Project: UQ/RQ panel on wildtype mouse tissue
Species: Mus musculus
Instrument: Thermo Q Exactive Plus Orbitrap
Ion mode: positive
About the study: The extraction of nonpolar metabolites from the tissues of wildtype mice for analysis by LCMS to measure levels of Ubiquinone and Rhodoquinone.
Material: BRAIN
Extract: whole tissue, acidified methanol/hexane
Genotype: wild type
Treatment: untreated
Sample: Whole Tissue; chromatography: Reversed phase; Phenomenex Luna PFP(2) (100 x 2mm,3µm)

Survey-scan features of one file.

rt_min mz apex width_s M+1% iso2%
5.39 932.804 8.4e4 9 33 -
5.39 905.781 6.6e4 4 82 -
5.39 914.776 4.8e4 9 - -
5.39 886.742 4.7e4 4 - -
5.39 931.769 3.8e4 11 - -
5.40 930.780 7.2e4 13 - -
5.40 732.425 6.6e4 27 23 -
5.40 683.367 6.3e4 54 - -
5.40 807.569 6.2e4 91 - -
5.40 902.686 5.9e4 20 - -
5.40 771.436 5.5e4 7 - -
5.40 993.644 5.3e4 8 - -
5.40 952.689 4.9e4 31 - -
5.40 926.689 4.3e4 9 - -
5.40 639.338 3.6e4 11 - -
5.40 671.425 3.4e4 40 - -
5.40 751.511 3.0e4 17 - -
5.40 996.681 2.7e4 14 - -
5.41 878.746 8.0e4 4 46 -
5.42 631.626 4.4e4 13 - -
5.42 989.703 3.1e4 5 - -
5.42 672.526 2.7e4 10 - -
5.42 814.505 2.7e4 23 - -
5.44 973.747 4.0e4 13 92 -
5.44 990.732 3.8e4 7 - -
5.44 608.639 3.7e4 6 43 -
5.44 723.483 3.0e4 16 - -
5.44 837.535 2.7e4 4 - -
5.46 721.584 7.4e4 5 - -
5.46 736.567 5.2e4 64 - -
5.46 881.638 2.5e4 15 - -
5.47 925.610 2.5e4 4 - -
5.51 804.572 2.8e4 10 - -
5.51 693.465 2.6e4 8 - -
5.51 969.642 2.6e4 5 - -
5.52 914.768 3.5e4 7 - -
5.52 747.580 2.9e4 14 - -
5.52 707.481 2.4e4 7 - -
5.53 809.573 3.2e4 30 - -
5.54 864.483 5.2e4 89 - -
5.54 870.737 3.1e4 9 - -
5.54 633.638 2.6e4 10 - -
5.54 770.612 2.6e4 4 - -
5.54 994.592 2.4e4 6 - -
5.54 658.515 2.4e4 7 - -
5.55 822.648 2.9e4 9 - -
5.56 834.580 8.2e4 17 - -
5.56 853.466 3.7e4 38 - -
5.56 996.696 3.0e4 6 - -
5.57 795.637 7.8e4 5 - -
5.57 812.662 7.5e4 4 73 65
5.57 717.434 3.4e4 4 56 -
5.57 716.551 2.6e4 6 - -
5.58 835.571 8.0e4 76 - -
5.58 993.646 5.4e4 13 - -
5.58 634.455 5.3e4 310 32 -
5.58 908.669 5.2e4 33 - -
5.58 858.670 4.4e4 41 44 -
5.58 863.624 3.7e4 47 - -
5.58 765.520 3.6e4 33 - -
5.58 729.536 3.2e4 7 - -
5.58 965.627 3.0e4 23 - -
5.58 716.438 2.9e4 5 - -
5.58 915.685 2.9e4 4 - -
5.58 723.498 2.9e4 11 - -
5.58 639.355 2.8e4 16 - -
5.58 842.711 2.7e4 12 - -
5.58 864.659 2.5e4 7 - -
5.58 887.710 2.4e4 6 - -
5.59 621.445 9.0e4 105 - -
5.59 993.606 7.2e4 12 - -
5.59 798.534 6.8e4 82 - -
5.59 968.645 6.1e4 28 59 -
5.59 631.636 5.6e4 48 - -
5.59 891.688 5.3e4 11 - -
5.59 880.613 4.4e4 28 - -
5.59 639.339 4.2e4 4 - -
5.59 994.662 3.9e4 5 - -
5.59 837.552 3.8e4 18 - -
5.59 928.753 3.7e4 31 - -
5.59 990.745 3.4e4 17 - -
5.59 870.726 3.4e4 14 - -
5.59 803.480 3.2e4 32 - -
5.59 918.685 3.1e4 7 - -
5.59 925.633 3.1e4 5 - -
5.59 872.767 2.9e4 5 - -
5.59 940.761 2.8e4 11 - -
5.59 943.715 2.8e4 4 - -
5.59 924.772 2.6e4 27 - -
5.59 820.624 2.6e4 4 - -
5.59 975.736 2.6e4 9 - -
5.59 928.608 2.5e4 12 - -
5.59 934.707 2.5e4 10 - -
5.61 728.563 7.3e4 95 - -
5.61 792.545 4.7e4 92 - -
5.61 884.564 4.5e4 6 - -
5.61 748.546 2.7e4 14 - -
5.62 836.541 4.3e4 6 - -
5.62 754.546 3.5e4 7 - -
5.62 996.684 3.1e4 12 - -
